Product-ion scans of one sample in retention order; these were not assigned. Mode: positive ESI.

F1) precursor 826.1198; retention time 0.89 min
146.060|4, 188.071|34, 205.097|9, 622.028|100, 623.034|17, 624.026|3

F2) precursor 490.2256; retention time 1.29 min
104.057|5, 126.077|5, 136.078|5, 155.011|5, 187.059|7, 269.097|5, 294.139|6, 303.130|5, 308.149|30, 319.964|5, 326.157|16, 326.231|5, 381.150|6, 490.225|100

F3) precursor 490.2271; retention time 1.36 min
124.168|7, 154.019|7, 167.115|11, 216.125|7, 244.991|8, 251.073|11, 278.109|8, 308.142|19, 326.158|15, 335.665|7, 348.110|7, 400.172|7, 416.252|7, 490.226|100

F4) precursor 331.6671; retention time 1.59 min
105.034|55, 110.062|8, 123.068|7, 132.079|7, 149.061|100, 149.100|12, 150.059|9, 159.001|7, 182.061|8, 194.047|8, 209.000|7, 234.014|7, 289.129|8, 322.048|8

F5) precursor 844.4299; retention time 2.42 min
129.055|16, 150.112|30, 159.101|65, 171.063|45, 176.124|20, 189.080|25, 204.086|12, 272.150|18, 286.166|12, 304.176|100, 353.192|20, 392.152|12, 492.241|29, 844.424|62

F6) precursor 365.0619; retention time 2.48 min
213.030|39, 215.046|15, 241.022|15, 269.019|83, 270.020|19, 271.034|28, 287.030|21, 288.038|11, 297.014|100, 298.019|18, 315.023|20, 329.041|64, 347.050|52, 365.062|37

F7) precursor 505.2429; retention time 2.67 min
130.072|23, 136.076|43, 193.108|21, 254.118|36, 269.132|74, 270.129|28, 279.113|19, 298.109|37, 315.132|100, 316.136|17, 461.175|34, 462.181|19, 478.196|23, 489.165|19

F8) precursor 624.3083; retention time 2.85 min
393.972|4, 475.994|3, 477.989|4, 540.005|12, 558.021|5, 622.029|100

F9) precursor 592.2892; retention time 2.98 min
120.083|16, 136.076|100, 137.077|14, 147.115|15, 159.074|11, 187.121|12, 189.089|14, 199.071|12, 215.104|20, 219.150|19, 226.152|13, 244.166|43, 355.199|24, 558.279|17

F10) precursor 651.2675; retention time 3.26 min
120.084|12, 136.076|15, 183.112|9, 197.127|10, 215.085|12, 217.096|9, 218.097|8, 234.125|14, 245.091|10, 276.136|10, 303.135|37, 321.144|100, 339.112|10, 564.322|8

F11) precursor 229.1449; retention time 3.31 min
107.074|4, 167.082|5, 170.095|11, 181.084|9, 184.115|12, 185.118|13, 187.079|4, 196.111|29, 197.118|52, 198.126|8, 212.106|21, 213.114|53, 214.123|100, 215.124|17

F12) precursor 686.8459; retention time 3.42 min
120.079|14, 136.076|14, 156.078|15, 157.136|12, 175.119|41, 207.114|11, 213.120|13, 215.139|50, 237.140|14, 243.135|100, 244.099|12, 244.144|13, 314.166|36, 474.267|25

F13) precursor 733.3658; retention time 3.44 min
130.085|15, 136.075|100, 147.113|28, 187.142|61, 215.138|36, 216.094|18, 230.084|14, 235.145|92, 246.173|16, 263.137|47, 296.198|18, 364.183|43, 379.159|21, 393.134|15

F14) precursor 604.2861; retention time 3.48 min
184.110|16, 197.125|10, 201.122|100, 202.121|17, 211.128|34, 212.136|11, 224.103|13, 229.116|32, 230.079|12, 244.094|12, 324.074|11, 344.141|11, 503.189|12, 601.325|11

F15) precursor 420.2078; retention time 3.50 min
107.046|8, 120.078|15, 130.086|8, 143.076|11, 146.095|100, 147.094|20, 164.070|9, 180.100|27, 181.104|13, 193.098|11, 259.173|12, 285.157|9, 294.153|18, 307.124|12

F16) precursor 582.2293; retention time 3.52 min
197.115|14, 210.125|9, 211.131|100, 212.135|19

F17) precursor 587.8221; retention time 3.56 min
120.081|9, 130.060|10, 136.075|19, 169.094|8, 169.131|11, 180.099|8, 187.142|57, 188.146|8, 197.116|100, 198.119|24, 211.136|12, 212.136|14, 215.137|13, 344.117|12

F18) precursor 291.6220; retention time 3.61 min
106.072|33, 148.070|8, 183.102|9, 196.112|11, 197.118|100, 198.120|9, 199.118|6, 210.130|15, 211.133|19, 212.143|8, 214.120|14, 215.123|6, 229.139|10, 234.117|6

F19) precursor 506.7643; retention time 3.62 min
156.082|19, 159.076|10, 159.113|12, 177.054|11, 181.097|11, 183.102|100, 184.108|11, 185.119|11, 197.117|12, 199.097|29, 200.098|11, 201.129|13, 283.131|15, 311.108|10

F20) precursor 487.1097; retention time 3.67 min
110.073|5, 120.085|3, 181.085|4, 182.094|11, 183.102|100, 184.107|15, 194.094|3, 391.065|5, 406.047|3, 419.054|4, 484.299|7

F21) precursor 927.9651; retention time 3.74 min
120.081|33, 215.137|37, 249.123|33, 277.117|79, 417.127|36, 484.203|31, 546.176|23, 564.195|56, 673.398|42, 778.317|29, 801.456|61, 891.409|23, 920.441|23, 927.968|100

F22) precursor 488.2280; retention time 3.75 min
182.097|11, 183.102|100, 184.106|15

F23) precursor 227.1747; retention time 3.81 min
167.073|4, 168.084|7, 196.075|18, 213.079|100, 214.083|12

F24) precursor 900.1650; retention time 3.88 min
244.091|36, 246.156|100, 258.106|25, 284.128|19, 426.162|23, 458.228|38, 586.293|19, 591.771|22, 648.319|29, 769.375|19, 769.879|23, 777.875|19, 838.422|19, 868.912|20

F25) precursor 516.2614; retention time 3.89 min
165.085|9, 174.090|9, 183.107|9, 197.118|51, 198.123|15, 212.108|26, 213.114|67, 226.119|9, 227.129|100, 228.132|21, 259.116|9, 284.095|10, 501.246|11, 516.258|69

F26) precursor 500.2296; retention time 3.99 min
196.112|12, 197.119|100, 198.122|14, 213.113|5

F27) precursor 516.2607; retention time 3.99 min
114.055|6, 197.118|12, 212.105|5, 213.115|6, 226.122|7, 227.129|100, 228.132|14

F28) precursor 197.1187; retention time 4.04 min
103.056|8, 153.070|7, 154.079|20, 155.085|56, 156.091|12, 165.069|9, 166.076|12, 167.081|7, 168.090|10, 181.089|39, 182.095|67, 183.097|21, 195.105|15, 197.119|100

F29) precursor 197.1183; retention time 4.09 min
109.067|4, 153.069|12, 154.076|10, 155.084|60, 155.117|4, 156.087|7, 166.078|4, 167.082|9, 168.092|10, 181.087|41, 182.096|51, 183.100|7, 195.102|6, 197.119|100

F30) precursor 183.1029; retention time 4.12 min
117.060|3, 140.059|7, 144.079|4, 152.063|4, 153.069|5, 154.073|4, 165.070|12, 166.076|49, 167.076|18, 168.081|7, 169.064|8, 180.080|9, 181.087|51, 183.103|100

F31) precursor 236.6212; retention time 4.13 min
81.071|4, 146.059|6, 154.066|4, 165.071|6, 166.077|32, 167.081|16, 169.091|5, 180.084|5, 181.089|10, 182.098|15, 183.103|100, 184.107|25, 198.066|5, 199.074|19

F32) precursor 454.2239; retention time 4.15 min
95.059|8, 107.085|8, 110.073|9, 159.087|8, 182.095|8, 183.104|100, 184.104|21, 197.094|8, 197.114|10, 210.128|8, 391.069|12, 406.062|12, 434.162|8, 451.301|19

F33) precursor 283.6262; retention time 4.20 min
119.076|7, 183.103|9, 196.113|7, 197.117|100, 198.122|17, 211.134|22, 212.138|10, 214.121|3, 221.142|3

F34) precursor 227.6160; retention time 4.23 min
93.067|6, 117.056|8, 147.087|8, 165.075|7, 166.075|28, 167.083|10, 169.097|7, 172.034|11, 173.049|6, 181.085|12, 182.098|15, 183.105|100, 184.107|12, 199.073|20

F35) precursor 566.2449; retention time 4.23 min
159.072|6, 183.105|4, 195.104|35, 196.110|25, 197.118|11, 209.134|4, 210.126|8, 211.134|100, 212.138|16, 276.067|6, 277.077|84, 278.080|12, 440.280|4, 466.227|4

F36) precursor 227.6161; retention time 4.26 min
92.057|10, 117.057|4, 144.044|7, 146.059|7, 156.089|4, 166.077|22, 167.084|9, 172.040|8, 181.094|5, 182.097|11, 183.104|100, 184.107|15, 199.075|7, 201.121|4

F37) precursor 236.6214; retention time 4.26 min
92.055|4, 116.050|6, 144.044|7, 146.060|3, 166.077|17, 167.082|8, 168.082|5, 172.040|9, 181.089|7, 182.096|14, 183.103|100, 184.108|16, 199.075|11

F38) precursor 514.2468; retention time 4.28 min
197.119|9, 210.129|7, 211.097|14, 211.135|100, 212.138|15, 227.129|5

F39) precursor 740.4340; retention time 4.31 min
136.076|14, 143.118|19, 171.114|35, 180.102|40, 185.166|21, 213.160|16, 216.099|19, 225.161|25, 270.182|100, 271.183|17, 275.173|16, 383.267|28, 388.254|15, 597.272|13

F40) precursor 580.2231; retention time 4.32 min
183.114|4, 210.126|19, 211.099|32, 211.136|100, 212.104|5, 212.139|15, 214.117|4, 264.141|4, 293.209|4, 481.239|4, 499.257|4, 500.268|24, 501.268|9, 502.273|4

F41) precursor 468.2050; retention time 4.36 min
182.097|10, 183.103|100, 184.107|11

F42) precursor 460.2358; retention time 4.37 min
183.104|21, 196.113|9, 197.119|100, 198.122|18, 211.102|5

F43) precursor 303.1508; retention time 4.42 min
119.073|4, 158.096|7, 183.103|5, 196.113|15, 197.119|100, 198.121|22, 199.126|3, 210.128|4, 211.135|50, 212.141|14, 213.148|3

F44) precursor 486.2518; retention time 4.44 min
196.113|12, 197.119|100, 198.122|22

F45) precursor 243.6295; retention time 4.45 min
166.077|5, 169.089|3, 181.088|6, 182.096|18, 183.104|100, 184.107|17, 196.112|6, 197.119|42, 198.126|10

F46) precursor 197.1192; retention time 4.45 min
129.088|5, 152.067|4, 153.070|10, 154.079|18, 155.084|55, 166.082|9, 167.082|12, 168.093|4, 181.088|31, 182.095|50, 183.094|7, 194.097|6, 195.103|7, 197.118|100

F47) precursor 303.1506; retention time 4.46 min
120.084|8, 159.078|4, 167.085|4, 181.107|5, 183.102|15, 196.114|8, 197.119|100, 198.116|5, 210.129|5, 211.056|4, 211.135|46, 212.139|16, 215.074|7, 286.156|4

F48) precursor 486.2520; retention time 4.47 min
196.113|10, 197.119|100, 198.122|13

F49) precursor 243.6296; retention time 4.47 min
155.087|5, 159.069|3, 163.063|8, 166.079|6, 169.087|6, 180.081|6, 182.096|20, 183.103|100, 184.106|11, 196.116|3, 197.119|35, 198.123|6, 202.086|3

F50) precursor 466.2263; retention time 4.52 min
139.054|4, 147.119|4, 157.103|3, 183.104|39, 196.113|9, 197.118|100, 198.123|16, 255.127|5, 466.222|5

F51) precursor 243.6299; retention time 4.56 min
91.050|5, 99.064|10, 116.051|7, 144.045|12, 166.076|5, 172.040|21, 181.088|9, 182.097|23, 183.104|100, 184.108|13, 196.112|10, 197.119|90, 198.123|16, 200.106|8

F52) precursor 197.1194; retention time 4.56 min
153.071|3, 154.077|17, 155.085|59, 156.090|6, 165.072|4, 166.077|18, 167.084|6, 168.091|4, 180.081|4, 181.090|20, 182.096|50, 183.102|4, 195.105|9, 197.119|100

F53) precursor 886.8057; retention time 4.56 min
120.079|21, 129.104|18, 197.118|41, 201.126|86, 229.119|57, 233.166|25, 344.149|100, 345.149|19, 376.185|18, 389.169|17, 457.230|21, 604.300|17, 729.371|54, 730.387|18

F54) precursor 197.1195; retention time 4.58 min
153.072|4, 154.078|21, 155.086|37, 156.089|11, 165.071|8, 166.080|11, 167.082|11, 168.092|9, 181.086|27, 182.095|58, 183.100|10, 194.096|6, 195.101|4, 197.120|100

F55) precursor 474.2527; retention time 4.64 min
175.151|4, 182.101|4, 183.104|53, 184.107|5, 196.115|10, 197.119|100, 198.125|12, 211.099|7, 211.136|15, 212.139|5, 459.230|11, 460.224|4, 471.340|7, 474.253|54

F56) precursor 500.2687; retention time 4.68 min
197.120|33, 198.123|5, 210.129|4, 211.100|4, 211.136|100, 212.139|16, 500.269|27

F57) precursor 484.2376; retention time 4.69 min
183.103|4, 196.115|10, 197.120|100, 198.123|13, 447.246|6

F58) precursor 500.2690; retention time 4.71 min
196.113|4, 197.120|40, 198.123|6, 210.129|9, 211.135|100, 212.139|17, 500.269|21

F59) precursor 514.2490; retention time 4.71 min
183.104|33, 184.089|9, 211.136|8, 224.109|7, 225.115|100, 226.118|15

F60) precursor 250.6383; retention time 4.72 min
162.056|4, 182.097|6, 183.105|5, 196.113|17, 197.120|100, 198.123|18, 211.135|5, 212.139|4

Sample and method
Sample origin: Mus musculus
Acquired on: impact
Study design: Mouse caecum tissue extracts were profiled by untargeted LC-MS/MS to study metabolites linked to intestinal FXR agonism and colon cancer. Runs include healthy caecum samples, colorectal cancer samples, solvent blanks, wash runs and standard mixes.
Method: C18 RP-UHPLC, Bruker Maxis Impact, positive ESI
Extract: methanol-water (1:1)
Health: healthy
Material: caecum tissue
Project: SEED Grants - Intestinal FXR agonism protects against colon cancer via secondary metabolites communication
